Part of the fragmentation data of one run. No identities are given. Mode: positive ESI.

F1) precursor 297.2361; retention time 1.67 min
m/z 158.9956,42 | 203.0588,49 | 219.0545,35 | 243.1396,44 | 257.2472,100 | 262.9975,29 | 275.2605,42 | 295.1904,35 | 295.2348,27 | 295.3087,53.

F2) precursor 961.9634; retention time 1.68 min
m/z 425.2691,29 | 625.1111,24 | 636.3727,32 | 642.4827,40 | 670.6992,28 | 686.4498,37 | 698.8378,33 | 754.8908,39 | 959.9753,100 | 961.9690,27.

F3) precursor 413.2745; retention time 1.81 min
m/z 126.8459,85 | 188.0757,100 | 235.1068,71 | 301.1426,58 | 311.1965,98 | 371.0848,31 | 381.2830,73.

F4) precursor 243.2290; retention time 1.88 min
m/z 154.0801,65 | 197.0234,62 | 203.0388,41 | 205.0887,88 | 209.1627,100 | 225.2193,35 | 226.2232,51 | 227.1611,42 | 228.2514,59 | 243.2264,46.

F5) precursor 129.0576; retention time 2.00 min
m/z 87.0206,100 | 110.0202,87 | 111.0791,87 | 113.0618,70 | 127.0546,78 | 127.0748,76.

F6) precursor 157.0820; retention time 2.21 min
m/z 99.0573,37 | 106.9973,41 | 157.0815,100.

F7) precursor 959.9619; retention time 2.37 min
m/z 135.0050,17 | 222.8920,14 | 341.0651,19 | 404.1541,15 | 625.2160,20 | 693.0207,24 | 705.0923,17 | 797.3324,19 | 958.0009,27 | 959.9674,100.

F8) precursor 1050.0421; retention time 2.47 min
m/z 129.0495,100 | 240.0153,46 | 708.3514,39 | 789.9981,39 | 797.7200,41 | 805.0784,35 | 807.4407,41 | 811.7844,41 | 836.5819,39 | 924.5252,37.

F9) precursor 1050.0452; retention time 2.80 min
m/z 129.0519,100 | 399.9275,47 | 758.2245,46 | 861.8806,38 | 893.6625,48 | 903.9794,40 | 911.9619,55 | 912.0881,47 | 943.9625,58 | 944.0098,34.

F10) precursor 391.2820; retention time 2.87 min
m/z 136.0684,46 | 149.0226,100 | 190.0406,44 | 227.0861,48 | 245.1484,46 | 262.1878,45 | 278.1839,31 | 307.1161,30 | 333.2295,36 | 347.9320,36.

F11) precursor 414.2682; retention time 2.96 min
m/z 191.1372,86 | 194.1178,66 | 234.9973,100 | 242.0548,70 | 248.0116,78 | 301.1396,86 | 326.1324,84 | 379.1456,86 | 391.1878,68 | 414.2682,80.

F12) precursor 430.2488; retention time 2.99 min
m/z 159.0632,43 | 209.1215,40 | 216.1272,37 | 227.0440,37 | 293.1418,36 | 325.2123,53 | 348.9386,38 | 387.2487,37 | 410.2178,57 | 430.2433,100.

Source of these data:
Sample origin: Homo sapiens
Acquired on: maXis
Preparation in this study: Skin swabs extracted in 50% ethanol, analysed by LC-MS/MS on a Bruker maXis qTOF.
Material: facial skin swab
Time: day 9
Study: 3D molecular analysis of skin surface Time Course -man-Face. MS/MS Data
